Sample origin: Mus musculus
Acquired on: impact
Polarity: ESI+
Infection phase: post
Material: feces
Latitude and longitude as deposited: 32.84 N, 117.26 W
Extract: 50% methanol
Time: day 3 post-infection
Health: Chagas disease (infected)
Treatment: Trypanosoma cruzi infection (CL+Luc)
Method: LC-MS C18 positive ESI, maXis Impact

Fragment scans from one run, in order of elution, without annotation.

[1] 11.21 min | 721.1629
m/z (Th)	Rel. Int.
721.164	100
701.482	11
701.815	10
117.097	7
460.305	7
447.296	7
702.148	6
409.271	6
505.337	6
467.312	6
489.324	6
431.283	6
438.291	5
389.255	5

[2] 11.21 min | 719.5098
m/z (Th)	Rel. Int.
716.490	100
716.824	82
716.157	76
447.297	35
717.161	35
701.481	29
489.326	29
505.338	28
701.814	28
117.097	28
175.139	26
438.291	26
621.418	26
409.270	25

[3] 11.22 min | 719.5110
m/z (Th)	Rel. Int.
716.491	100
716.826	61
716.160	58
117.098	54
175.139	48
467.311	37
717.163	37
460.303	36
505.340	35
447.297	34
563.379	33
431.282	32
679.460	31
621.423	31

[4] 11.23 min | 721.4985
m/z (Th)	Rel. Int.
721.499	100
701.817	10
447.296	9
117.098	9
438.293	9
489.325	9
431.282	8
679.465	8
460.303	7
402.263	7
467.313	7
433.282	7
505.338	7
496.333	7

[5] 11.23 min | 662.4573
m/z (Th)	Rel. Int.
660.192	100
659.943	66
660.438	66
175.140	40
117.097	38
432.274	37
660.694	36
133.092	36
447.294	35
505.328	30
389.250	28
497.319	27
525.350	27
438.292	26

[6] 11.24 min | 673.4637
m/z (Th)	Rel. Int.
670.451	100
447.294	98
117.097	93
670.207	82
505.336	78
157.127	70
670.708	70
175.138	70
87.052	58
563.371	55
115.081	55
671.199	54
108.093	54
669.960	52

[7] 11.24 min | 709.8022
m/z (Th)	Rel. Int.
706.487	100
706.822	86
687.141	73
686.806	63
706.153	58
687.474	44
707.157	40
707.486	21
687.810	21
707.721	9
707.972	8
688.145	8
707.831	6
708.226	6

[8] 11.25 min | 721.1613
m/z (Th)	Rel. Int.
721.162	100
431.284	6
460.305	5
438.292	5
447.294	5
679.458	5
505.337	5
409.271	5
389.253	4
117.097	4
621.421	4
496.332	4
518.343	4
433.281	4

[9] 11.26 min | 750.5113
m/z (Th)	Rel. Int.
750.512	100
467.312	5
679.459	5
117.097	5
409.269	5
505.335	5
447.295	5
563.375	5
621.416	5
446.287	5
475.310	4
389.253	4
737.500	4
504.329	4

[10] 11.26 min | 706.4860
m/z (Th)	Rel. Int.
706.485	100
686.804	34
687.138	31
687.472	15
409.269	11
447.295	10
438.291	10
496.332	10
563.380	9
467.310	9
679.461	9
389.253	8
621.418	8
687.809	8

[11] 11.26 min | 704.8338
m/z (Th)	Rel. Int.
701.815	100
702.148	63
701.479	62
702.482	32
686.803	25
687.138	21
687.473	13
505.336	12
702.818	11
447.295	11
563.378	11
438.291	11
679.459	10
389.254	10

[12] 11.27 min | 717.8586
m/z (Th)	Rel. Int.
447.296	100
460.303	100
117.097	100
505.334	91
431.282	90
489.323	88
679.460	87
438.291	84
175.138	82
409.271	82
621.418	81
467.310	80
491.320	77
402.261	75

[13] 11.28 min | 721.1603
m/z (Th)	Rel. Int.
721.161	100
438.290	6
489.322	5
447.294	5
431.282	5
460.303	5
402.263	5
679.460	5
117.097	5
409.269	4
467.311	4
433.278	4
665.443	4
505.336	4

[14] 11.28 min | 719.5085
m/z (Th)	Rel. Int.
447.293	100
117.097	100
460.303	83
505.336	80
489.322	79
433.277	78
665.444	78
467.313	77
438.291	74
621.418	74
431.283	70
563.375	67
175.137	67
491.320	65

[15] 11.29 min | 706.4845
m/z (Th)	Rel. Int.
706.485	100
687.138	13
686.801	12
447.294	10
467.310	9
438.290	9
409.269	9
679.460	8
621.417	8
687.473	8
505.334	7
389.252	7
563.376	7
496.331	7

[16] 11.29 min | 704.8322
m/z (Th)	Rel. Int.
701.813	100
702.148	61
701.478	55
702.483	32
687.138	30
505.334	30
679.460	30
447.294	29
409.271	27
621.417	27
467.311	26
496.331	25
686.802	24
438.290	24

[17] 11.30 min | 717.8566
m/z (Th)	Rel. Int.
447.294	100
431.282	99
438.291	97
489.322	95
409.270	93
460.302	93
117.097	90
467.311	87
402.261	84
679.459	79
389.253	78
433.278	76
505.336	76
665.443	75

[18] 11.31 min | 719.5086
m/z (Th)	Rel. Int.
447.294	100
679.458	100
489.323	96
431.282	94
117.097	93
460.304	90
433.279	89
505.335	81
438.289	79
621.418	79
402.261	78
389.253	77
665.443	76
409.270	75

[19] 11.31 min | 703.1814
m/z (Th)	Rel. Int.
701.481	100
447.294	72
438.291	68
467.311	60
409.270	59
679.461	56
505.337	56
621.419	53
496.332	52
563.378	51
389.254	48
380.249	46
525.353	39
117.097	38

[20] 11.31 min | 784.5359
m/z (Th)	Rel. Int.
784.536	100
117.098	6
175.138	4
99.087	4
438.291	4
468.301	4
526.342	4
439.281	4
447.294	4
467.310	3
679.462	3
555.365	3
737.504	3
389.255	3

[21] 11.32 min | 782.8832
m/z (Th)	Rel. Int.
117.097	100
175.138	82
505.337	70
779.531	64
621.418	59
526.344	56
679.458	55
737.505	51
447.294	50
439.279	50
157.128	49
681.442	48
496.330	48
467.311	46

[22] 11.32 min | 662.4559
m/z (Th)	Rel. Int.
117.096	100
659.445	98
659.203	95
467.308	69
460.304	65
175.138	64
133.093	61
660.188	56
467.812	55
641.935	54
438.289	52
433.276	52
554.366	52
549.354	50

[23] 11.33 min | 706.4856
m/z (Th)	Rel. Int.
706.486	100
467.311	8
679.462	8
438.291	8
447.294	8
496.332	7
505.336	7
621.419	7
563.377	6
389.253	6
409.270	6
525.352	5
380.248	5
117.097	5

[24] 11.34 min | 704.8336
m/z (Th)	Rel. Int.
447.294	100
679.461	99
438.289	96
467.310	90
621.419	87
505.336	85
409.270	81
496.332	75
389.253	72
701.815	71
563.378	71
117.097	57
380.250	56
525.352	56

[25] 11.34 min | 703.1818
m/z (Th)	Rel. Int.
438.291	100
447.294	98
467.311	95
679.462	93
409.270	85
505.335	82
496.332	79
621.419	76
389.253	70
563.377	67
380.249	65
701.478	62
525.352	57
117.097	55

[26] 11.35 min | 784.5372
m/z (Th)	Rel. Int.
784.536	100
117.098	5
468.301	5
439.282	5
175.138	4
497.325	4
157.128	4
438.289	4
737.501	4
679.459	4
526.344	4
467.310	4
409.269	4
99.087	4

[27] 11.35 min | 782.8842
m/z (Th)	Rel. Int.
117.097	100
175.137	65
468.303	64
679.461	62
739.484	59
157.127	57
526.342	56
555.364	55
409.269	53
439.280	52
447.298	50
410.259	50
438.291	49
497.319	49

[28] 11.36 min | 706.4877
m/z (Th)	Rel. Int.
706.488	100
438.292	8
447.295	8
679.462	8
467.313	8
409.271	7
505.338	7
621.420	6
496.333	6
389.254	6
563.378	6
525.353	5
380.250	5
117.098	4

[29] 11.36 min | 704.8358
m/z (Th)	Rel. Int.
679.462	100
447.296	97
621.421	90
438.291	90
505.336	82
467.312	80
563.379	77
496.332	73
409.271	72
389.255	71
117.098	57
525.354	53
175.139	50
380.249	50

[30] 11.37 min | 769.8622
m/z (Th)	Rel. Int.
769.862	100
475.311	5
446.289	4
504.331	4
447.296	4
438.292	4
117.097	4
409.272	4
175.138	4
533.351	4
737.506	4
505.335	4
721.163	4
679.461	4

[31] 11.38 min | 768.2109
m/z (Th)	Rel. Int.
117.098	100
765.190	90
175.138	84
447.294	77
504.330	71
446.288	70
679.461	66
475.311	63
417.269	60
389.253	59
496.333	59
563.380	57
737.505	56
753.501	54

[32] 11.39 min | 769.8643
m/z (Th)	Rel. Int.
769.864	100
504.333	5
475.310	5
447.296	5
533.354	4
438.293	4
117.098	4
446.291	4
409.272	4
467.313	4
737.506	4
679.464	3
621.421	3
388.251	3

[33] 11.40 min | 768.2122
m/z (Th)	Rel. Int.
117.099	100
446.290	89
737.507	88
175.138	86
447.296	86
504.332	82
621.421	82
467.314	76
533.352	76
679.467	74
475.309	73
505.337	72
438.291	71
417.269	71

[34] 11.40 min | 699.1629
m/z (Th)	Rel. Int.
447.297	100
505.339	91
117.098	82
621.422	81
563.379	80
679.464	77
389.255	74
438.293	74
467.313	70
496.335	64
409.272	56
175.139	55
380.251	45
525.355	42

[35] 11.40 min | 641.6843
m/z (Th)	Rel. Int.
641.684	100
467.316	7
117.098	6
133.091	5
438.293	5
504.329	4
496.330	4
460.308	4
447.292	4
453.300	4
482.316	4
519.339	3
547.374	3
639.400	3

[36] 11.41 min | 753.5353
m/z (Th)	Rel. Int.
750.516	100
706.492	94
750.183	67
706.153	67
117.098	64
750.849	56
706.823	46
453.299	44
467.312	44
424.277	44
482.318	44
679.464	43
621.421	42
175.139	42

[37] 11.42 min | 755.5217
m/z (Th)	Rel. Int.
755.522	100
424.277	7
706.489	7
482.316	7
453.299	7
438.292	6
706.823	6
409.270	6
395.255	6
706.156	6
511.338	6
679.465	5
117.097	5
467.313	5

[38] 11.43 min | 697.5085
m/z (Th)	Rel. Int.
447.297	100
117.097	83
467.313	80
409.271	78
438.292	77
505.338	74
389.254	70
563.380	61
496.333	59
175.139	56
380.250	53
679.462	53
621.418	51
525.356	47

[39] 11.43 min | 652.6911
m/z (Th)	Rel. Int.
652.691	100
117.098	6
625.380	5
447.299	5
467.315	5
409.275	4
583.394	4
554.378	4
496.329	4
380.256	4
621.414	4
525.356	4
498.313	4
489.330	4

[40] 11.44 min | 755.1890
m/z (Th)	Rel. Int.
755.189	100
117.098	6
706.489	5
453.298	5
424.278	5
438.293	5
447.299	4
467.313	4
482.320	4
496.334	4
540.362	4
737.507	4
511.341	4
706.155	4

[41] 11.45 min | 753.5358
m/z (Th)	Rel. Int.
706.490	100
750.517	76
706.156	73
453.298	72
482.319	68
117.098	67
438.294	57
447.295	56
419.266	56
175.140	55
706.824	55
737.505	54
424.278	53
496.334	53

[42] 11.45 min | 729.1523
m/z (Th)	Rel. Int.
706.489	100
706.156	90
706.824	60
707.160	34
725.833	19
725.502	16
707.493	14
726.170	12
726.504	8
727.481	5
707.832	4
117.098	4
726.841	3

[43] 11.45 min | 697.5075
m/z (Th)	Rel. Int.
447.297	100
505.338	93
438.293	92
117.098	81
389.256	80
409.272	79
467.313	74
496.334	72
380.252	71
175.139	66
563.379	63
679.465	58
621.421	53
525.354	53

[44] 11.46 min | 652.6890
m/z (Th)	Rel. Int.
652.690	100
438.295	8
625.387	7
525.352	6
447.297	6
467.312	5
585.380	5
496.327	5
117.097	4
409.270	4
563.371	4
467.816	4
554.382	4
505.333	4

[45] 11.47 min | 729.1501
m/z (Th)	Rel. Int.
706.486	100
706.152	93
706.822	65
725.833	33
707.156	32
725.499	21
726.170	20
707.490	16
726.500	11
707.817	6
726.831	4
727.475	4

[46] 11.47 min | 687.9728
m/z (Th)	Rel. Int.
117.098	100
685.456	94
685.707	92
686.459	92
175.138	83
389.255	73
621.416	64
447.291	64
563.377	60
467.313	60
685.953	59
505.328	58
496.332	55
686.210	55

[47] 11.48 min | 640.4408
m/z (Th)	Rel. Int.
496.327	100
525.348	73
117.097	72
467.310	66
554.378	65
583.394	63
460.310	62
612.413	61
563.368	60
409.267	60
438.291	58
467.808	58
505.326	57
548.360	55

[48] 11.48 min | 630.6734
m/z (Th)	Rel. Int.
630.674	100
226.955	6
438.290	5
380.248	5
467.317	4
158.971	4
554.372	4
460.307	4
496.334	4
554.879	4
431.281	3
613.407	3
389.256	3
352.217	3

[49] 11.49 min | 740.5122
m/z (Th)	Rel. Int.
740.510	100
721.162	12
720.831	12
117.097	7
737.501	7
721.496	7
467.311	6
438.290	6
489.326	6
460.303	5
402.263	5
505.335	5
679.460	5
431.283	5

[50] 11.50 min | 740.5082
m/z (Th)	Rel. Int.
740.507	100
720.827	8
721.161	8
460.302	7
438.292	7
402.263	6
117.097	5
431.282	5
737.497	5
721.496	5
489.322	5
409.269	5
679.461	5
723.489	5

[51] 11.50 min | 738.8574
m/z (Th)	Rel. Int.
735.836	100
735.502	87
736.170	72
736.496	48
720.829	41
489.325	36
431.285	35
496.332	34
460.305	34
447.294	34
117.097	34
505.337	34
721.161	32
467.310	31

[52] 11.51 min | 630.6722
m/z (Th)	Rel. Int.
630.673	100
226.956	8
525.353	6
409.267	6
438.292	5
583.392	4
525.857	4
621.424	4
548.353	4
483.307	4
467.313	4
570.362	3
547.365	3
433.278	3

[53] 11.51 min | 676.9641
m/z (Th)	Rel. Int.
674.951	100
674.697	82
674.446	66
675.448	62
675.201	52
446.287	39
133.091	34
468.300	33
233.178	33
409.271	32
117.097	32
548.352	31
555.364	29
467.309	28

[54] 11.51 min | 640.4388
m/z (Th)	Rel. Int.
438.289	100
467.312	94
525.351	88
447.289	76
438.796	74
621.400	65
496.338	63
505.330	61
409.269	57
467.817	56
389.251	55
476.301	54
534.350	53
407.229	53

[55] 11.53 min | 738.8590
m/z (Th)	Rel. Int.
735.835	100
460.304	86
735.504	85
117.097	84
409.271	80
736.171	79
467.311	79
438.290	75
447.293	73
518.344	71
489.324	70
505.339	69
723.491	68
736.501	68

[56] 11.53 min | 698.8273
m/z (Th)	Rel. Int.
505.336	100
447.296	89
679.461	77
563.378	74
438.292	72
467.313	68
117.097	67
621.422	66
389.254	65
496.332	61
409.270	55
175.138	53
380.248	49
525.353	44

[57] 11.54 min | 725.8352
m/z (Th)	Rel. Int.
725.836	100
706.488	40
706.154	39
706.821	24
447.296	10
467.313	10
707.158	9
679.460	9
438.293	9
496.333	9
409.270	8
505.336	8
621.420	7
525.353	7

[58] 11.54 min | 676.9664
m/z (Th)	Rel. Int.
674.701	100
674.455	72
674.950	66
389.247	59
467.312	49
133.091	49
490.313	44
497.322	43
468.308	43
496.330	42
505.326	41
115.081	41
409.270	41
117.097	40

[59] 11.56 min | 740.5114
m/z (Th)	Rel. Int.
740.512	100
431.283	5
737.503	5
489.325	5
460.305	5
438.292	5
117.097	5
409.270	5
447.296	4
496.334	4
467.311	4
402.262	4
723.487	4
433.281	3

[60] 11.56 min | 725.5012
m/z (Th)	Rel. Int.
725.500	100
706.155	19
706.488	19
467.311	12
706.824	12
409.272	11
447.294	10
438.292	9
496.333	9
679.463	8
505.338	8
525.353	8
721.831	8
389.253	7
